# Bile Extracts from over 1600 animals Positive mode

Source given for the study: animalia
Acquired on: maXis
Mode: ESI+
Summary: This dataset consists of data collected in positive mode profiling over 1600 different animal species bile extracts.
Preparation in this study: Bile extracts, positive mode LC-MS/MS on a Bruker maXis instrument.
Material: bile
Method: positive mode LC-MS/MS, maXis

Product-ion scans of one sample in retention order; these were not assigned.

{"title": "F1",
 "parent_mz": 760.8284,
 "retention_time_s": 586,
 "ions": [[134.0272,61],[134.9674,48],[158.9597,297],[199.1609,47],[200.9510,237],[216.9220,532],[218.8969,46],[218.9220,160],[226.9502,1000],[227.9617,57],[228.9632,57],[284.9035,45],[285.9915,45],[294.9271,84],[336.9322,93],[352.8820,120],[353.8185,61],[362.9089,59],[362.9358,75],[369.3439,45],[391.9116,45],[478.8480,47]]}

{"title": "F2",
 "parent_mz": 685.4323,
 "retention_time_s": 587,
 "ions": [[685.4310,1000]]}

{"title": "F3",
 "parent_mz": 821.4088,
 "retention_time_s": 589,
 "ions": [[158.9647,55],[163.0997,14],[184.0773,13],[200.9422,16],[203.9927,13],[216.9209,24],[226.9504,54],[228.9511,13],[323.1615,14],[351.8103,15],[413.8665,11],[480.8288,18],[681.5895,11],[685.4306,1000],[686.2617,20],[686.3114,32],[686.4297,461],[687.4288,105],[689.4738,13],[703.4503,15],[704.4658,18],[726.4340,15]]}

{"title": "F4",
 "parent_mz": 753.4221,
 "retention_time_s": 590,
 "ions": [[158.9601,29],[200.9505,19],[216.9270,18],[226.9388,22],[226.9587,41],[336.8695,14],[551.3213,17],[607.3846,16],[615.4959,21],[616.4589,22],[663.4299,15],[685.1876,17],[685.4297,1000],[686.2470,17],[686.2831,24],[686.4330,475],[687.2800,19],[687.4255,108],[688.4205,30],[726.4486,30],[727.4715,15],[751.5687,18]]}

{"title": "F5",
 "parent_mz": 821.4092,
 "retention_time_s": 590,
 "ions": [[158.0961,21],[158.9669,87],[200.9516,39],[208.9003,26],[216.9224,42],[226.9490,167],[227.9506,24],[310.9561,19],[376.2949,20],[394.8688,26],[396.8875,20],[404.9097,24],[420.9389,20],[685.4341,1000],[686.0475,23],[686.3231,42],[686.4291,491],[687.3536,39],[687.4459,103],[688.3931,23],[688.4492,25],[753.5389,20]]}

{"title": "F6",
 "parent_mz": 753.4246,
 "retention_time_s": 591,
 "ions": [[158.9469,31],[216.9207,37],[226.9477,84],[227.9132,26],[284.9146,31],[310.9302,26],[411.9789,22],[420.8977,28],[431.2187,25],[437.2580,24],[504.4362,27],[560.4733,23],[615.4950,33],[616.4457,28],[626.5439,27],[685.4344,1000],[686.4422,380],[687.3760,40],[687.4297,103],[688.4471,25],[703.4509,33]]}

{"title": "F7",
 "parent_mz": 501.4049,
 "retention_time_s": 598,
 "ions": [[151.0326,34],[151.1434,38],[158.9210,47],[158.9644,1000],[162.0522,52],[184.8874,66],[226.9504,465],[227.9521,39],[499.3885,184],[501.3994,309]]}

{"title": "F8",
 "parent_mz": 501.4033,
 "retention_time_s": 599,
 "ions": [[95.0528,45],[158.9632,1000],[161.9875,41],[173.0969,45],[177.1615,46],[226.9485,708],[228.9626,42],[299.1216,83],[299.2757,47],[486.4219,47],[498.3939,56],[499.2867,45],[499.3667,186]]}

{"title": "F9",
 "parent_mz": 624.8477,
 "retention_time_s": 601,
 "ions": [[158.9627,184],[200.9514,100],[216.9227,187],[218.9283,86],[226.9272,59],[226.9506,187],[287.9417,39],[340.3648,39],[354.8910,50],[415.9716,40],[455.9854,38],[475.9150,56],[477.9926,69],[539.8720,39],[540.0055,244],[540.9818,67],[541.0170,48],[553.7906,35],[621.4036,47],[621.9387,119],[622.0231,1000],[623.0329,148]]}

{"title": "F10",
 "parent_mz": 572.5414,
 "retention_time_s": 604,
 "ions": [[158.9679,38],[169.1076,31],[200.9467,29],[226.9590,26],[245.2286,34],[309.0136,25],[472.4847,37],[489.4122,31],[493.4437,27],[528.4099,50],[529.4282,57],[530.4390,46],[533.3654,46],[570.4055,25],[570.4964,25],[570.5844,91],[572.5394,1000]]}

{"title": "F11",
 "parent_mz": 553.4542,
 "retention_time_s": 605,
 "ions": [[158.9655,199],[216.9145,83],[226.9415,131],[313.3281,82],[326.9249,66],[509.3894,100],[511.3420,100],[511.4018,218],[512.2526,62],[512.3595,100],[512.4004,213],[513.4052,381],[514.3843,160],[515.4247,141],[516.4162,89],[529.3940,121],[550.3973,61],[550.4352,83],[550.6326,299],[551.4181,269],[551.6296,273],[553.4591,1000]]}

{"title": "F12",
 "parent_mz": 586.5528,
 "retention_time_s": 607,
 "ions": [[107.9701,20],[158.9652,113],[163.0612,22],[190.9238,21],[200.9393,27],[226.9516,62],[243.9242,28],[244.9903,21],[321.2356,20],[458.4028,21],[472.4645,33],[501.4087,19],[517.4501,21],[543.4095,23],[545.3646,25],[547.3508,21],[547.4006,60],[549.4084,20],[583.5018,27],[584.5535,49],[584.6132,139],[586.5511,1000]]}

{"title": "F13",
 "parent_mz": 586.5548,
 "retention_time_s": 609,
 "ions": [[97.0556,18],[158.9611,84],[168.0007,16],[177.0440,17],[200.9556,29],[216.9247,40],[226.9047,20],[226.9523,27],[243.9482,38],[270.9832,22],[274.2093,17],[542.4271,20],[545.3713,18],[545.4188,18],[546.4666,18],[547.3901,24],[549.3983,23],[584.4352,34],[584.5222,27],[584.5691,38],[584.6181,66],[586.5565,1000]]}

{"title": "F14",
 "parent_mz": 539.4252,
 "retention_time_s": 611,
 "ions": [[135.0060,83],[158.9662,54],[200.9511,1000],[203.0942,52],[226.9521,46],[256.2656,45],[257.2734,53],[283.2639,65],[284.2921,56],[312.3002,50],[336.9304,50],[497.3201,55],[498.3559,80],[499.4011,151],[500.4143,42],[501.3900,97],[536.5006,48],[536.6180,73],[537.2906,47],[537.4061,193],[537.4779,84],[539.4282,396]]}

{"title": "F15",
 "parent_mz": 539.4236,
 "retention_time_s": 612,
 "ions": [[97.1034,52],[135.0026,75],[158.9704,87],[167.0674,51],[200.9511,1000],[226.9461,105],[282.2823,152],[284.2895,67],[311.2893,96],[497.3635,60],[498.3936,61],[499.3952,153],[500.4018,85],[501.3589,78],[501.4222,175],[502.0065,49],[536.4265,59],[536.5635,96],[537.3776,169],[537.4216,237],[539.4200,536]]}

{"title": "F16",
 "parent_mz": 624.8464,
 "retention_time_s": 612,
 "ions": [[158.9704,99],[200.9584,67],[216.9212,141],[218.9177,72],[226.9514,268],[227.9579,68],[274.9301,33],[289.9441,78],[311.2957,60],[341.3662,34],[352.9007,34],[393.9762,91],[413.9695,35],[422.9024,36],[475.9891,82],[477.9973,59],[540.0016,153],[558.0086,83],[621.9186,129],[622.0280,1000],[622.9539,43],[623.0256,241]]}

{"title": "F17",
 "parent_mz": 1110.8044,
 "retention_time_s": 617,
 "ions": [[158.9640,138],[200.9556,94],[216.9180,76],[226.9553,1000],[270.9723,57],[294.9362,165],[336.9310,77],[352.9089,75],[362.9203,419],[430.9157,438],[431.9302,67],[498.8121,64],[498.9041,341],[500.9192,76],[566.8962,246],[617.5078,59],[634.8414,132],[634.8888,123],[699.8841,64],[702.8475,82],[838.8629,59],[905.7026,61]]}

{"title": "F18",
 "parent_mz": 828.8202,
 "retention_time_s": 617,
 "ions": [[135.0001,128],[158.9641,162],[176.0537,52],[200.9503,245],[216.9248,564],[218.9149,157],[226.9530,1000],[227.9322,53],[270.9752,61],[285.0468,55],[301.1514,62],[336.9200,66],[352.8988,140],[354.8943,58],[362.9260,199],[420.8848,238],[430.9309,74],[435.1110,60],[488.8690,134],[490.6996,56],[608.8466,64],[641.5189,54]]}

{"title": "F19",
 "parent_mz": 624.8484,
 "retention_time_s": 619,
 "ions": [[125.9930,47],[158.9619,154],[165.0589,48],[177.0487,61],[200.9616,53],[216.9235,313],[218.9220,57],[226.9492,400],[227.9514,48],[353.9633,70],[393.9631,56],[455.9911,53],[475.9889,69],[477.9942,109],[540.0151,199],[558.0212,71],[621.4677,57],[621.5032,63],[621.9109,49],[622.0248,1000],[623.0217,165],[623.0380,184]]}

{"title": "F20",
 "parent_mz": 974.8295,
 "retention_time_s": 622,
 "ions": [[158.9457,32],[158.9667,118],[216.9286,35],[226.9530,1000],[227.9589,34],[294.9445,95],[336.9143,56],[362.9265,420],[373.3050,29],[420.8909,30],[430.8578,77],[430.9178,593],[432.9364,34],[474.9232,30],[498.9127,136],[540.8708,30],[566.8835,74],[634.8672,46],[777.5497,32],[906.7400,29],[971.7235,40],[972.8188,33]]}

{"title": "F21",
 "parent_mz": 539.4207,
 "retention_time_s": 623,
 "ions": [[134.0222,98],[135.0028,154],[158.9659,100],[169.9881,51],[200.9188,146],[200.9516,1000],[226.9507,87],[256.2671,72],[282.2845,53],[283.2704,48],[336.9238,47],[337.0315,50],[497.3099,47],[497.3781,62],[498.3826,76],[499.3897,124],[500.3780,68],[501.4023,98],[537.4098,148],[539.4271,411]]}

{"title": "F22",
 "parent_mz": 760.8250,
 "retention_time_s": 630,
 "ions": [[158.9648,93],[184.0772,58],[190.9256,62],[200.9457,117],[216.9215,456],[218.9183,205],[226.9529,1000],[270.9913,52],[294.9411,120],[336.9268,112],[351.9722,46],[352.8652,56],[352.8926,133],[354.8977,64],[362.9201,61],[375.2178,52],[420.8825,71],[488.8761,54],[560.2670,69],[560.4789,55],[757.1868,50],[758.6482,64]]}

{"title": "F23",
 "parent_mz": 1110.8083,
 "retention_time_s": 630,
 "ions": [[158.9659,117],[200.9364,49],[200.9575,70],[226.9540,1000],[228.9348,58],[294.9400,118],[362.9134,354],[363.9382,50],[430.9084,442],[431.8979,48],[498.8602,72],[498.9018,322],[540.8702,48],[566.8928,295],[567.8994,72],[608.8815,54],[634.8839,101],[635.8955,70],[699.5184,62],[700.9227,60],[702.8663,121],[905.7400,49]]}

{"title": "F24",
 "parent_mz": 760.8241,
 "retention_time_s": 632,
 "ions": [[158.9646,243],[162.0463,89],[174.9512,55],[200.9531,250],[201.9604,61],[216.9233,569],[218.9207,135],[226.8899,66],[226.9158,69],[226.9528,1000],[270.9837,65],[284.9084,75],[294.9229,59],[336.9289,95],[352.8828,177],[352.8994,199],[354.8904,108],[362.9186,224],[420.8757,120],[437.1974,86],[647.5269,63],[757.6966,61]]}

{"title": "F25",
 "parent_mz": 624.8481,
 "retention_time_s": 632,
 "ions": [[135.0052,36],[158.9619,145],[200.9505,67],[216.9220,181],[218.8983,38],[218.9241,86],[226.9522,338],[326.2808,34],[331.9528,41],[393.9694,59],[475.9912,62],[477.9937,104],[532.8627,44],[540.0038,229],[541.0110,55],[557.9924,44],[558.0240,48],[621.8690,59],[622.0341,1000],[622.5950,63],[622.9854,85],[623.0416,201]]}

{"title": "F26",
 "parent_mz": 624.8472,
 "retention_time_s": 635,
 "ions": [[158.9626,186],[200.9140,51],[200.9524,105],[216.9240,159],[218.9249,55],[226.9498,570],[238.8694,48],[287.9626,61],[292.9161,49],[333.9538,49],[340.3619,55],[352.8987,69],[393.9673,59],[393.9922,86],[477.9832,100],[539.9860,134],[541.0049,86],[558.0166,71],[621.5596,83],[621.9182,123],[622.0294,1000],[623.0384,203]]}

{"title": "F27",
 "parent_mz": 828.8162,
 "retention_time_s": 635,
 "ions": [[134.9894,60],[158.9663,359],[200.9138,58],[200.9525,227],[216.8564,78],[216.9221,422],[218.9200,127],[226.9028,97],[226.9515,1000],[227.9641,69],[242.9459,93],[270.9902,88],[284.9125,124],[336.9246,84],[352.8896,221],[353.9139,71],[354.8906,207],[362.9271,108],[430.9164,69],[488.8756,81],[490.8465,62],[825.6692,64]]}

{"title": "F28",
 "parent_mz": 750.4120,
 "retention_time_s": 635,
 "ions": [[135.0057,48],[158.9684,207],[200.9450,107],[202.1098,48],[216.9232,106],[226.9528,382],[270.9753,109],[342.8655,64],[394.8725,47],[685.4390,54],[693.3416,72],[707.2877,46],[709.2067,57],[709.2753,103],[709.3825,1000],[710.2504,67],[710.3824,607],[711.2325,81],[711.3777,621],[712.3856,294],[746.5643,47],[750.4098,74]]}

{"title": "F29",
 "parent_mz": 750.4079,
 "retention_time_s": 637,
 "ions": [[158.9685,102],[200.9528,80],[207.1819,42],[226.9129,48],[226.9502,259],[270.9787,45],[271.9844,49],[272.0069,38],[430.8983,41],[616.5748,53],[617.4968,36],[695.3536,38],[709.1788,45],[709.2496,130],[709.3822,1000],[710.3844,462],[711.2235,69],[711.2853,79],[711.3867,535],[712.3864,159],[713.3887,39],[747.5399,59]]}

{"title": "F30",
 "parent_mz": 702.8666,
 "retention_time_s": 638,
 "ions": [[129.9882,14],[158.9652,222],[177.0535,11],[200.9436,22],[216.8987,11],[226.8422,10],[226.8753,18],[226.9516,1000],[227.9523,25],[228.9511,20],[294.9408,48],[298.0110,18],[362.8832,26],[362.9262,116],[430.8863,12],[430.9161,24],[700.4873,10],[700.6133,11]]}

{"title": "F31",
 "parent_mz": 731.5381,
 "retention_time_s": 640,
 "ions": [[135.0196,27],[154.0608,24],[158.9665,84],[158.9935,27],[195.0845,30],[200.9370,30],[200.9579,42],[216.9263,38],[226.8916,39],[226.9516,239],[226.9924,29],[258.0143,24],[362.9219,25],[392.8729,26],[663.3674,26],[663.5525,1000],[664.4526,83],[664.5541,443],[665.5632,122],[686.4344,24],[729.5524,26],[729.6113,37]]}

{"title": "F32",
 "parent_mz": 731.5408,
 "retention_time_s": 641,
 "ions": [[158.9642,83],[200.9543,52],[216.9288,27],[226.9505,270],[256.9445,28],[301.2083,30],[326.8918,31],[362.9284,43],[385.3040,30],[390.9268,27],[396.8935,35],[663.1677,31],[663.4106,30],[663.5521,1000],[664.4540,41],[664.5529,389],[665.5562,193],[666.5526,25],[727.6748,28],[728.4920,27],[729.5644,40],[729.6183,35]]}

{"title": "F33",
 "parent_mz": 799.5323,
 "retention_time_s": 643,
 "ions": [[120.9883,85],[158.9652,116],[181.0814,55],[190.9217,49],[200.9399,73],[205.0523,53],[216.9292,48],[226.9512,622],[270.9798,77],[294.9184,51],[320.8666,50],[322.9779,72],[323.0128,72],[362.9269,109],[394.8879,51],[404.8982,56],[430.9121,60],[663.5537,1000],[664.4604,84],[664.5510,438],[665.5231,94],[734.5341,51]]}

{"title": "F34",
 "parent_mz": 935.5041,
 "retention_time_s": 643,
 "ions": [[158.9646,252],[200.9536,36],[226.8850,24],[226.9519,1000],[227.9563,29],[228.9503,66],[243.9226,33],[255.9297,24],[294.9183,46],[294.9457,54],[304.1350,26],[307.1905,26],[319.0721,23],[361.3490,23],[362.9265,83],[430.9047,118],[462.8484,29],[498.9072,37],[566.8834,26],[663.5630,38],[931.6974,25],[932.8068,52]]}

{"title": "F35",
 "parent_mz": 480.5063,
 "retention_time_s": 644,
 "ions": [[215.2051,33],[228.2338,82],[256.2631,93],[257.2740,35],[284.2822,52],[341.3606,34],[448.3362,35],[480.5078,1000]]}

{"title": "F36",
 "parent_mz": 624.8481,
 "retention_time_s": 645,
 "ions": [[158.9638,202],[186.9671,68],[200.9577,184],[216.9229,356],[226.9515,431],[289.9424,73],[290.9319,58],[292.9396,56],[331.9476,99],[332.9458,56],[340.3569,99],[455.9850,77],[457.9804,66],[475.9873,115],[476.9982,57],[477.9926,123],[539.9736,115],[540.0084,208],[581.4770,130],[583.4595,58],[622.0305,1000],[623.0320,334]]}

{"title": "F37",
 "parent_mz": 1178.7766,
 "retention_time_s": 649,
 "ions": [[158.9648,71],[200.9437,89],[226.9541,1000],[294.9331,95],[362.9032,225],[362.9322,389],[430.8323,64],[430.9095,647],[431.9195,79],[498.9017,322],[499.9188,93],[566.8893,392],[608.8937,81],[634.8204,137],[634.8801,318],[635.8939,86],[702.8513,262],[770.8290,130],[770.8550,150],[838.8420,108],[906.8469,83],[974.7728,62]]}

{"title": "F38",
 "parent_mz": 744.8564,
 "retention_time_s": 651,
 "ions": [[132.9756,52],[135.0004,133],[158.9672,126],[200.9535,1000],[201.9547,93],[226.9508,314],[227.9514,70],[270.9817,178],[322.9950,49],[336.9254,298],[340.0432,65],[340.9357,76],[404.9155,105],[505.4370,51],[519.3483,45],[566.9086,45],[571.4589,52],[741.4970,49],[741.5975,52],[742.5855,62]]}

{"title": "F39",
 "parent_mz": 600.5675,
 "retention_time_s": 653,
 "ions": [[158.9665,450],[175.0408,110],[194.0350,50],[200.9432,183],[201.0244,56],[226.9535,700],[227.9558,59],[231.0833,60],[326.8966,58],[342.3670,51],[388.2139,71],[519.4825,59],[557.4631,63],[558.4843,56],[559.4330,59],[560.4819,87],[561.4795,55],[563.3803,86],[563.4293,82],[598.5600,84],[598.6313,77],[600.5637,1000]]}

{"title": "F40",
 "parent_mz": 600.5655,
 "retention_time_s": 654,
 "ions": [[95.0731,88],[122.9840,83],[158.9339,107],[158.9674,716],[175.9522,123],[176.0660,81],[190.9291,137],[200.9529,220],[226.9490,1000],[227.9547,88],[467.3521,78],[486.5004,87],[519.4371,84],[530.4326,81],[556.4520,84],[557.4971,129],[558.4563,101],[559.4781,80],[561.4001,153],[598.5541,273]]}

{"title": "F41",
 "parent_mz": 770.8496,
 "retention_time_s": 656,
 "ions": [[158.9324,17],[158.9644,167],[159.9701,16],[200.9534,12],[225.1120,11],[226.9501,1000],[227.9507,23],[228.9543,17],[294.9346,40],[362.8312,11],[362.9231,101],[363.9302,12],[430.7875,10],[430.9091,88]]}

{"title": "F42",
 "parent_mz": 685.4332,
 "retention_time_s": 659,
 "ions": [[141.1613,60],[200.9539,72],[207.1124,68],[226.9480,179],[276.9422,84],[280.9890,87],[302.2150,55],[380.9211,61],[495.3042,57],[619.5252,68],[643.3788,57],[682.6284,84],[682.7420,55],[683.3628,84],[683.4572,63],[683.7142,61],[685.4263,1000]]}

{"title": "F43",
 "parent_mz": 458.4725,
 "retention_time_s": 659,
 "ions": [[458.2757,22],[458.3862,98],[458.4691,1000]]}

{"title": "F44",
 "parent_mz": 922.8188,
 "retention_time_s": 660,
 "ions": [[95.0911,45],[158.9681,222],[200.9551,99],[226.9506,1000],[227.9528,48],[243.9403,96],[311.9380,47],[312.0403,62],[362.9235,133],[376.9465,47],[378.8811,63],[378.9393,71],[379.9067,117],[392.9497,57],[430.9176,112],[448.9073,51],[498.9129,51],[514.9541,59],[515.8949,71],[532.4499,52],[608.8776,47],[920.7922,47]]}

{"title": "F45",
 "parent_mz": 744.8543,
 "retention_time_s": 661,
 "ions": [[99.0382,53],[135.0033,244],[145.9335,52],[158.9654,150],[162.0527,55],[197.0704,51],[200.9541,1000],[226.9552,399],[265.9675,68],[270.9785,339],[336.8141,70],[336.9241,353],[404.9135,91],[405.9730,53],[461.3109,54],[473.0073,76],[517.4332,78],[575.4107,50],[608.5117,70],[678.5351,62],[742.5483,57]]}

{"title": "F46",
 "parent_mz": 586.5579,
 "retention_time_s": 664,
 "ions": [[107.9680,50],[159.9628,39],[175.9505,81],[176.0695,59],[200.9491,45],[226.9405,97],[226.9523,112],[243.9405,102],[314.0111,39],[336.3577,41],[542.4351,77],[543.4588,63],[544.4550,79],[545.4557,102],[546.4695,46],[546.4987,42],[584.4105,75],[584.4901,63],[586.5563,1000]]}

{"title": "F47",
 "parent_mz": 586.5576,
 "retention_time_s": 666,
 "ions": [[107.9685,64],[135.0042,74],[158.9323,70],[158.9670,256],[175.9407,58],[175.9634,58],[176.0443,57],[176.0628,58],[177.0501,76],[219.2065,64],[226.9512,471],[243.8938,91],[243.9498,119],[248.0362,51],[486.5053,66],[543.4321,63],[543.4610,77],[545.4766,103],[561.4840,54],[584.4567,62],[584.5984,122],[586.5602,1000]]}

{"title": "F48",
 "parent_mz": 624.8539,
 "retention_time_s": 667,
 "ions": [[135.0045,62],[158.9606,91],[200.9537,136],[216.9257,157],[226.9471,198],[274.9288,64],[287.9533,79],[336.9373,60],[418.9814,56],[455.9859,107],[477.9857,133],[539.9689,93],[540.0093,131],[541.0071,66],[558.0182,73],[581.4785,104],[583.4985,123],[621.5208,63],[621.9173,83],[622.0399,1000],[622.5520,57],[623.0330,263]]}

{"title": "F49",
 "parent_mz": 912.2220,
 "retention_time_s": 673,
 "ions": [[158.9637,177],[200.9543,70],[226.9476,367],[227.9494,126],[228.9532,57],[239.0754,50],[294.9285,70],[297.9763,51],[299.0641,57],[336.9364,83],[355.0710,50],[362.9261,229],[365.1419,73],[366.0113,67],[386.9809,50],[422.8667,52],[429.0804,63],[430.9145,126],[437.1816,55],[472.8921,50],[515.8774,47],[912.2118,1000]]}

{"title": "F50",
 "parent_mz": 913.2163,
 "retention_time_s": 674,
 "ions": [[135.0056,45],[200.9472,93],[225.1134,42],[226.9192,38],[226.9507,182],[299.0265,41],[302.8962,36],[336.9100,90],[355.0713,45],[362.9240,64],[430.9031,77],[433.9891,35],[467.8948,34],[474.9854,36],[589.4399,56],[882.5867,36],[909.7303,38],[910.9521,36],[911.0330,40],[911.2182,1000],[913.2154,816]]}

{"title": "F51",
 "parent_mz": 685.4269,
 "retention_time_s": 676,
 "ions": [[158.9612,84],[166.0524,63],[209.0493,49],[226.8792,55],[226.9478,149],[272.9447,48],[291.0333,50],[453.2285,48],[498.8972,59],[643.4245,48],[682.5303,65],[682.6032,74],[682.6876,238],[683.5203,59],[683.7158,152],[685.4247,1000]]}

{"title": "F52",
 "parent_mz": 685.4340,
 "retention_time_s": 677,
 "ions": [[158.9651,107],[163.0345,59],[226.9515,124],[243.9401,75],[291.0820,54],[349.0342,53],[682.4469,49],[682.5554,83],[682.5951,77],[682.7310,521],[683.5420,49],[683.7240,303],[685.4344,1000]]}

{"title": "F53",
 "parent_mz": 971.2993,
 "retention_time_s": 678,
 "ions": [[158.9655,195],[167.1062,35],[200.9512,46],[226.9539,1000],[243.0088,39],[253.1709,38],[269.9866,34],[270.9865,38],[294.9413,223],[362.9248,397],[363.9376,36],[430.9119,697],[431.9183,48],[498.8965,205],[566.8871,207],[634.8619,65],[702.8477,88],[787.8345,34],[905.7485,53]]}

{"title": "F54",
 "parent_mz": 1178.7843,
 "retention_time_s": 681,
 "ions": [[158.9725,90],[226.9520,940],[294.9166,82],[294.9398,134],[362.8754,91],[362.9234,330],[363.9341,60],[430.9128,1000],[431.9204,85],[498.9017,426],[565.4682,55],[566.7770,103],[566.8919,360],[567.8605,88],[634.7838,109],[634.8738,313],[702.8754,314],[770.7861,105],[770.8555,273],[838.8300,106],[941.3217,55],[974.7857,70]]}

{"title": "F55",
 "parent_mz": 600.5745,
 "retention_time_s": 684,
 "ions": [[135.0066,54],[158.9666,373],[200.9506,58],[226.9099,71],[226.9529,778],[227.9681,62],[362.9267,110],[416.0603,59],[486.5026,55],[557.4720,127],[558.4926,112],[561.4952,63],[597.5009,76],[598.5188,64],[600.5705,1000]]}

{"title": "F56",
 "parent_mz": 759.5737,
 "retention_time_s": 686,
 "ions": [[136.0373,42],[158.9517,52],[158.9740,89],[195.0600,38],[200.9564,90],[216.9221,53],[218.8993,54],[226.9495,363],[252.9715,59],[269.9994,44],[280.9904,40],[284.9208,42],[336.9192,47],[352.8900,60],[353.9073,43],[362.9297,51],[691.4208,40],[691.5878,1000],[692.4998,61],[692.5788,270],[693.3691,68],[693.5933,156]]}

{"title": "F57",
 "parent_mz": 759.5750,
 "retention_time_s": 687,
 "ions": [[109.1008,38],[158.9646,96],[200.9438,79],[216.9217,108],[226.9154,35],[226.9494,208],[330.2556,48],[351.0055,35],[352.8986,59],[362.9312,54],[418.9984,35],[506.4464,37],[553.4437,38],[691.4432,59],[691.5812,1000],[692.4017,36],[692.5014,37],[692.5941,561],[693.5947,97],[757.4282,36],[759.5834,39]]}

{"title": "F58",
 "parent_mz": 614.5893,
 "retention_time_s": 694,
 "ions": [[135.0067,59],[158.9618,89],[160.0261,44],[191.0661,39],[200.9580,55],[204.9841,52],[226.9474,79],[233.2278,40],[345.2938,40],[412.9982,44],[571.4919,43],[573.4731,67],[573.5134,57],[575.3840,67],[575.4973,44],[614.5848,1000]]}

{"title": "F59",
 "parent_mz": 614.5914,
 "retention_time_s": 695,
 "ions": [[112.1184,30],[135.0094,29],[158.9658,39],[168.0044,32],[277.0548,32],[339.9767,38],[344.9420,31],[572.4741,34],[574.4268,34],[575.4067,45],[611.4647,29],[611.5007,39],[614.5878,1000]]}

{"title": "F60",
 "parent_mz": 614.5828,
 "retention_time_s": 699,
 "ions": [[135.0022,79],[160.9655,25],[204.9937,25],[226.9511,42],[273.0857,21],[343.1575,23],[500.4976,25],[571.4855,62],[612.4938,26],[612.5605,33],[614.5854,1000]]}

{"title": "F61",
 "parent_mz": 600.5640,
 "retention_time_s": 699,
 "ions": [[134.9997,108],[158.9665,737],[162.0510,85],[226.9513,1000],[261.1732,85],[326.9622,93],[500.4964,89],[501.4740,97],[557.4318,98],[558.4408,127],[597.4631,94],[598.4642,117],[598.5272,124]]}

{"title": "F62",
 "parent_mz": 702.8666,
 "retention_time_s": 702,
 "ions": [[158.9665,237],[226.8555,14],[226.9512,1000],[227.9556,59],[228.9525,19],[294.9392,75],[335.2187,13],[362.9285,112],[430.9181,28],[636.5605,11]]}

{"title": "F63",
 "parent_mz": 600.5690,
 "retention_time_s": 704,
 "ions": [[107.9656,26],[135.1156,20],[158.9614,92],[226.9534,207],[291.1013,23],[500.5123,22],[500.5429,21],[501.5359,29],[557.4682,64],[559.4711,53],[597.4599,24],[598.5329,26],[598.6263,30],[600.5691,1000]]}
